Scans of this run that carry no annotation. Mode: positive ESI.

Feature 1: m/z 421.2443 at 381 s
STRONG:
341.267, 342.267
MEDIUM:
227.200, 343.271
WEAK:
163.075

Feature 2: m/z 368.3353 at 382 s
STRONG:
106.086, 366.140
MEDIUM:
91.060, 109.100, 307.264, 308.267, 324.324, 346.208, 350.309, 365.127

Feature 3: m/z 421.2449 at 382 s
STRONG:
341.267, 342.270
MEDIUM:
116.966, 125.063, 164.079, 419.180, 419.269
WEAK:
161.133, 240.031, 291.228

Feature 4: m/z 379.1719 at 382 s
STRONG:
127.113, 133.079, 160.118, 179.093, 195.123, 205.079, 235.189, 295.187, 348.186, 364.310

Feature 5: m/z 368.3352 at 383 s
STRONG:
106.087, 307.261, 366.139
MEDIUM:
327.194, 345.213, 350.304
WEAK:
107.089, 308.262

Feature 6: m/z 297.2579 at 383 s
STRONG:
169.160, 183.138, 251.237
MEDIUM:
141.128, 184.141, 233.228, 252.241, 279.233, 280.234
WEAK:
170.163

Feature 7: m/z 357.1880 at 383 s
STRONG:
105.033, 163.075, 177.090, 338.341
MEDIUM:
91.051, 119.050, 135.119, 164.079, 178.095, 319.222

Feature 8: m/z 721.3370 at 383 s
STRONG:
365.136, 366.140, 379.150, 380.157, 705.482
MEDIUM:
145.134, 177.108, 291.231, 688.453, 717.455

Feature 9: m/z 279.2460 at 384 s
STRONG:
149.024, 153.127, 261.223
MEDIUM:
107.084, 121.098, 135.116, 137.130, 149.050, 155.103, 202.086

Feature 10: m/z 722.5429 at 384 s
STRONG:
184.071, 247.202, 365.136, 366.138, 379.152, 380.154, 381.112, 381.166, 705.473, 707.494

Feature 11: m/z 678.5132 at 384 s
STRONG:
337.106, 365.137, 366.138
MEDIUM:
133.082, 155.104, 338.109, 379.148, 641.430, 661.456, 662.454

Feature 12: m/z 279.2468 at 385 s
STRONG:
149.023
MEDIUM:
109.100, 111.081, 121.027, 121.103, 123.117, 150.029, 153.127, 233.231, 277.204

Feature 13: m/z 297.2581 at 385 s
STRONG:
123.116, 153.128, 163.147, 181.121, 183.141, 233.226, 243.213, 261.222, 279.230, 280.235

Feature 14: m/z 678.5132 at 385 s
STRONG:
337.103, 365.136, 661.457
MEDIUM:
163.079, 177.110, 247.205, 338.108, 366.139, 379.149, 662.455

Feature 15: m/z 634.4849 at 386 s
STRONG:
133.085, 337.105, 338.110, 617.431, 618.424
MEDIUM:
145.102, 219.118, 221.135, 291.230, 619.441

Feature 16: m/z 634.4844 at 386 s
STRONG:
133.085, 291.234, 337.106, 617.423, 618.424
MEDIUM:
135.083, 148.088, 247.203, 292.235, 491.280

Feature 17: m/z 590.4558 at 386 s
STRONG:
447.263, 573.402, 574.399
MEDIUM:
107.050, 133.087, 163.113, 177.111, 291.234, 379.287, 575.397

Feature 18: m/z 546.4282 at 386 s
STRONG:
403.234, 529.372, 530.376
MEDIUM:
133.086, 159.111, 291.232, 331.231, 335.260, 337.105, 431.274

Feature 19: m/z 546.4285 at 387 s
STRONG:
403.231, 529.371, 530.377
MEDIUM:
121.065, 177.112, 184.127, 291.231, 335.257, 404.243, 516.326

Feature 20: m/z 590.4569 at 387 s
STRONG:
133.085, 573.396, 574.400
MEDIUM:
177.109, 179.108, 221.140, 272.206, 291.231, 530.387, 575.407

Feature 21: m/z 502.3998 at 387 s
STRONG:
359.204, 360.210, 485.347, 486.347
MEDIUM:
133.088, 177.116, 261.106, 271.162, 335.255, 487.350

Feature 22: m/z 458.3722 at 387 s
STRONG:
133.086, 315.179, 316.183, 363.312, 441.321, 442.322
MEDIUM:
227.129, 335.258, 369.162, 443.323

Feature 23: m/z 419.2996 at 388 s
STRONG:
163.075
MEDIUM:
105.033, 106.037, 128.151, 136.066, 151.089, 164.079, 268.922, 363.661, 401.209

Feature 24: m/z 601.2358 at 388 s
STRONG:
105.033, 127.149, 149.058, 163.074, 177.113, 301.136, 365.134, 502.816, 593.925, 594.414

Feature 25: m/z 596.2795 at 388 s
STRONG:
105.033, 149.061, 163.075, 193.085, 341.103
MEDIUM:
106.037, 150.062, 164.078, 221.119, 399.143

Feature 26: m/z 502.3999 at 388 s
STRONG:
163.075, 291.232, 359.206, 485.348, 486.348
MEDIUM:
133.085, 165.090, 177.113, 335.260, 360.211

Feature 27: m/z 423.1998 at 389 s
STRONG:
117.088, 121.105, 205.150, 255.088, 301.144, 371.209, 407.337, 420.280, 421.287, 421.352

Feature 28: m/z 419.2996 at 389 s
STRONG:
105.035, 163.077
MEDIUM:
107.086, 141.116, 151.113, 164.077, 183.987, 239.867, 241.147, 270.231

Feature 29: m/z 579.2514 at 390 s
STRONG:
105.034, 149.060, 163.075, 193.085
MEDIUM:
106.037, 133.087, 164.078, 221.120, 399.140, 480.801

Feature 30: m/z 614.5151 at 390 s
STRONG:
96.021, 131.078, 133.084, 149.133, 177.111, 337.105, 597.453, 598.461, 604.375, 612.459

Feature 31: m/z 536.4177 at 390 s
STRONG:
102.070, 133.084, 134.088, 232.129, 274.187, 336.204, 527.876, 528.880, 530.355, 534.338

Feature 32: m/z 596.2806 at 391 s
STRONG:
105.034, 149.060, 163.076, 193.086, 341.103
MEDIUM:
164.078, 221.118, 342.104, 369.133, 399.143

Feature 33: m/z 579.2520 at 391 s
STRONG:
105.033, 149.060, 163.075, 193.085
MEDIUM:
164.079, 194.089, 221.116, 341.102, 399.146, 577.325

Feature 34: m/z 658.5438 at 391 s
STRONG:
111.119, 133.086, 171.119, 265.172, 309.188, 315.291, 459.277, 641.482, 642.494, 656.492

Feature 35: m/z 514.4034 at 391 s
STRONG:
237.221, 414.765, 429.314, 431.329, 472.810, 497.350, 505.859, 506.358, 508.339, 508.836

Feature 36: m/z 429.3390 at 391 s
STRONG:
107.088, 111.117, 155.086, 174.075, 177.108, 245.112, 326.706, 329.208, 393.360, 411.360

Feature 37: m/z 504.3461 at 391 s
STRONG:
407.337, 408.337, 424.362
MEDIUM:
117.091, 177.112, 179.116, 239.150, 409.336, 410.349, 425.363

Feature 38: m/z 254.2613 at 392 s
STRONG:
123.117, 125.097, 137.133, 139.115, 163.084, 163.149, 215.202, 219.212, 237.224, 252.156

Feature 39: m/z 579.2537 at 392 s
STRONG:
105.033, 149.060, 163.076, 164.079, 193.086
MEDIUM:
106.036, 221.117, 341.101, 399.145, 576.421

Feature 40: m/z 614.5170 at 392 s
STRONG:
177.111, 221.141, 265.165, 337.102, 338.104, 415.258, 595.445, 597.457, 598.456, 612.467

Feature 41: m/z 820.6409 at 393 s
STRONG:
133.084, 161.113, 177.115, 257.246, 265.163, 803.571, 804.579, 817.582, 818.586
MEDIUM:
163.072

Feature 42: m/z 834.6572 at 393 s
STRONG:
177.111, 227.241, 315.292, 427.152, 428.155, 708.192, 817.583, 818.591, 819.610, 832.576

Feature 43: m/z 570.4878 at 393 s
STRONG:
133.085, 177.113, 221.143, 243.163, 271.265, 371.226, 553.431
MEDIUM:
298.733, 472.298, 489.311

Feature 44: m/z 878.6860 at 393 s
STRONG:
227.157, 235.036, 251.147, 427.163, 454.753, 576.280, 843.516, 861.596, 862.607, 875.551

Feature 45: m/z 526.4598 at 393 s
STRONG:
133.086, 245.133, 327.201, 509.403, 510.409, 524.411
MEDIUM:
95.086, 221.137, 337.273, 507.383

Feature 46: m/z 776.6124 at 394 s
STRONG:
133.087, 221.140, 301.272, 315.283, 759.546, 760.547, 761.550, 773.554, 774.564
MEDIUM:
309.184

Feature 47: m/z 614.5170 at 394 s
STRONG:
133.086, 177.113, 337.111, 415.251, 597.456, 598.457
MEDIUM:
183.208, 221.140, 579.405, 599.473

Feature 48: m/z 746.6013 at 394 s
STRONG:
133.086, 177.111, 428.171, 547.330, 729.537, 730.537
MEDIUM:
316.300, 365.134, 484.377, 732.546

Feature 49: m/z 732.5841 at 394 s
STRONG:
133.086, 177.114, 221.137, 257.250, 301.269, 365.137, 715.521, 716.525, 729.541, 730.542

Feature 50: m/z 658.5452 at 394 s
STRONG:
117.097, 269.177, 415.245, 482.383, 639.457, 641.411, 641.482, 642.483, 643.491, 656.487

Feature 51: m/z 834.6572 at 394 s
STRONG:
107.059, 300.092, 315.290, 316.290, 409.246, 493.332, 817.585, 818.589, 819.601, 832.585

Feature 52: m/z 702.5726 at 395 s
STRONG:
177.112, 365.137, 503.309, 685.513, 686.514
MEDIUM:
163.075, 221.133, 271.266, 343.150, 541.345

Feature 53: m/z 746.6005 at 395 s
STRONG:
117.093, 133.088, 177.111, 221.138, 387.247, 546.919, 582.391, 729.536, 730.537, 731.542

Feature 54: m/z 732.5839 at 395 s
STRONG:
133.084, 177.112, 221.137, 265.158, 365.138, 715.516, 716.524, 726.501, 729.534, 730.530

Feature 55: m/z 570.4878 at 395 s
STRONG:
371.227, 553.432, 554.435
MEDIUM:
133.087, 221.138, 315.290, 472.282, 509.412, 538.330, 555.437

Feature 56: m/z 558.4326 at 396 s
STRONG:
133.088, 164.079, 377.212, 525.389, 549.889, 550.388, 551.397, 552.367, 552.872, 556.444

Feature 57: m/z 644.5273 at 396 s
STRONG:
133.085, 177.111, 627.466, 628.470
MEDIUM:
221.138, 257.248, 265.163, 301.272, 365.135, 459.275

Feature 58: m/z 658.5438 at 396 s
STRONG:
641.484, 642.486
MEDIUM:
133.085, 134.088, 177.111, 221.137, 271.261, 309.194, 459.281, 561.401

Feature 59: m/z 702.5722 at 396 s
STRONG:
133.086, 163.076, 265.165, 271.255, 315.289, 365.133, 503.301, 685.505, 686.512
MEDIUM:
337.107

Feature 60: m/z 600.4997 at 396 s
STRONG:
133.085, 257.249, 583.443, 584.445
MEDIUM:
177.110, 221.139, 415.254, 517.375, 518.374, 585.450

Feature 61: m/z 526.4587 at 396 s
STRONG:
177.111, 221.138, 327.199, 509.404, 510.403
MEDIUM:
133.085, 199.126, 243.155, 315.289, 428.257

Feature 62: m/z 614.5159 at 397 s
STRONG:
133.087, 415.257, 597.454, 598.460
MEDIUM:
177.114, 271.262, 315.287, 337.103, 416.253, 599.457

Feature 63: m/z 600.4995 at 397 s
STRONG:
133.086, 517.371, 583.441, 584.443
MEDIUM:
177.113, 221.138, 257.248, 265.165, 301.273, 415.252

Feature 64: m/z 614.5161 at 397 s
STRONG:
133.085, 177.113, 415.252, 597.458, 598.461
MEDIUM:
265.164, 271.265, 315.286, 337.106, 599.458

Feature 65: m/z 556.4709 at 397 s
STRONG:
539.415, 540.416
MEDIUM:
133.086, 177.112, 221.139, 257.247, 265.165, 301.271, 371.228, 541.421

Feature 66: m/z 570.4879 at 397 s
STRONG:
371.227, 553.430, 554.435
MEDIUM:
133.086, 177.113, 221.141, 265.162, 315.292, 327.194, 555.440

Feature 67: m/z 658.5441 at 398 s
STRONG:
133.086, 459.271, 543.384, 561.397, 562.398, 641.485, 642.486
MEDIUM:
265.163, 315.286, 643.491

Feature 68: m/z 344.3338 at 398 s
STRONG:
105.034, 106.085, 163.074
MEDIUM:
106.035, 164.078, 259.119, 283.266, 284.263, 326.302, 342.378

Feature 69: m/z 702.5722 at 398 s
STRONG:
163.075, 265.163, 365.135, 605.423, 606.427, 685.509, 686.511, 687.517
MEDIUM:
133.084, 177.116

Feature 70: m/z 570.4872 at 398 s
STRONG:
371.228, 553.429, 554.434
MEDIUM:
133.085, 177.111, 221.138, 271.260, 315.288, 353.221, 555.437

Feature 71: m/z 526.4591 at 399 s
STRONG:
133.086, 327.200, 509.405, 510.408
MEDIUM:
177.113, 221.137, 271.263, 283.174, 315.287, 511.415

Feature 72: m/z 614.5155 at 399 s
STRONG:
177.113, 221.140, 415.252, 597.455, 598.459
MEDIUM:
133.085, 265.168, 309.188, 327.203, 337.105

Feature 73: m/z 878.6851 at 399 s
STRONG:
117.095, 133.086, 301.199, 309.184, 315.285, 629.997, 861.614, 862.619, 863.596, 863.631

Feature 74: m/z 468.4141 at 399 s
STRONG:
133.086, 451.363, 452.365
MEDIUM:
169.193, 177.113, 213.222, 257.248, 283.175, 301.273, 362.222

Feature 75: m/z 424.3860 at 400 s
STRONG:
133.086, 239.149, 407.336, 408.341
MEDIUM:
177.111, 257.248, 301.273, 409.346
WEAK:
213.222, 363.312

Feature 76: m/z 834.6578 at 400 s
STRONG:
133.085, 221.137, 315.286, 353.213, 397.235, 817.587, 818.591, 819.593
MEDIUM:
227.241, 283.260

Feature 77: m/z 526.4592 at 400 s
STRONG:
327.202, 509.404, 510.409
MEDIUM:
133.084, 177.111, 221.137, 283.172, 315.288, 328.204, 511.410

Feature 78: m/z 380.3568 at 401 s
STRONG:
133.086, 195.122, 363.311, 364.313
MEDIUM:
151.092, 169.195, 177.110, 196.127, 257.249, 365.316

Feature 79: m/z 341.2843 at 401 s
STRONG:
105.034, 163.075
MEDIUM:
123.121, 133.086, 158.993, 183.187, 234.120, 251.091, 294.030, 339.262

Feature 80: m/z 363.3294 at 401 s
STRONG:
105.032, 125.131, 127.148, 133.088, 151.098, 163.075, 164.080, 169.195, 195.122, 196.125

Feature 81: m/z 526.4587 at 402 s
STRONG:
327.202, 509.405, 510.407
MEDIUM:
133.087, 177.112, 221.138, 309.186, 315.287, 328.205, 511.415

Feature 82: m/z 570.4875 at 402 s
STRONG:
371.227, 553.431, 554.434
MEDIUM:
133.086, 177.112, 221.137, 271.266, 315.289, 372.231, 555.438

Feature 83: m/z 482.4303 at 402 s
STRONG:
283.176, 465.378, 466.380
MEDIUM:
133.087, 177.113, 221.139, 265.165, 271.262, 284.180, 467.382

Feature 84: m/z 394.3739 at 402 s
STRONG:
133.086, 195.123, 377.326, 378.331
MEDIUM:
134.090, 177.102, 183.209, 196.086, 196.126, 379.328

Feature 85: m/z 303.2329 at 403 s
STRONG:
145.087
MEDIUM:
89.023, 117.018, 146.090, 201.149
WEAK:
202.154

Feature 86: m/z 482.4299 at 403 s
STRONG:
133.086, 283.175, 465.379, 466.383
MEDIUM:
177.112, 221.139, 271.259, 284.179, 315.293, 467.382

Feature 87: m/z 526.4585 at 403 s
STRONG:
327.200, 509.406, 510.409
MEDIUM:
133.087, 177.114, 221.137, 265.168, 315.289, 328.207, 511.412

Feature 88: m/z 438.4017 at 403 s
STRONG:
133.087, 239.149, 421.352, 422.357
MEDIUM:
151.096, 177.114, 183.211, 221.137, 240.153, 423.358

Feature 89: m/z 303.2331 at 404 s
STRONG:
145.086, 201.148
MEDIUM:
146.089
WEAK:
89.022, 173.081

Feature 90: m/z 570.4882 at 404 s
STRONG:
371.227, 553.432, 554.432
MEDIUM:
133.086, 177.111, 221.140, 265.164, 271.265, 315.292, 372.230

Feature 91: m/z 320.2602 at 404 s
STRONG:
145.086, 201.148
MEDIUM:
202.153, 303.218, 318.203, 318.707
WEAK:
229.145

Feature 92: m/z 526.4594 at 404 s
STRONG:
327.202, 509.405, 510.410
MEDIUM:
133.085, 177.111, 183.208, 221.137, 315.289, 328.204, 511.413

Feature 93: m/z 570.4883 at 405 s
STRONG:
177.113, 371.228, 553.431, 554.434
MEDIUM:
133.086, 221.138, 271.262, 315.291, 372.229, 555.434

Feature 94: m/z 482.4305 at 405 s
STRONG:
283.176, 465.379, 466.383
MEDIUM:
133.086, 177.112, 221.137, 271.263, 284.178, 467.385
WEAK:
315.288

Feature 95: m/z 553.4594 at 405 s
STRONG:
133.086, 177.112, 221.140, 265.166, 271.261, 315.289, 327.206, 371.228
MEDIUM:
161.119, 183.211

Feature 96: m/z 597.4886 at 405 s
STRONG:
133.086, 177.113, 183.208, 221.140, 283.178, 315.293, 415.252, 416.254
MEDIUM:
141.164, 553.439

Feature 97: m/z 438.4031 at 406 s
STRONG:
133.086, 239.150, 421.352, 422.354
MEDIUM:
177.113, 240.151, 423.364
WEAK:
183.213

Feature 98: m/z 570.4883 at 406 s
STRONG:
133.086, 371.228, 553.431, 554.434
MEDIUM:
177.113, 183.210, 221.139, 315.290, 372.232, 555.439

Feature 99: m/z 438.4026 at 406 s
STRONG:
133.086, 239.149, 421.352
MEDIUM:
177.113, 195.124, 221.139, 240.153, 422.356
WEAK:
151.098

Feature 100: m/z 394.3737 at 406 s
STRONG:
195.123, 377.326
MEDIUM:
133.086, 196.125, 378.332

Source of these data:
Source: Homo sapiens
Instrument: maXis
Material: skin swab
Study: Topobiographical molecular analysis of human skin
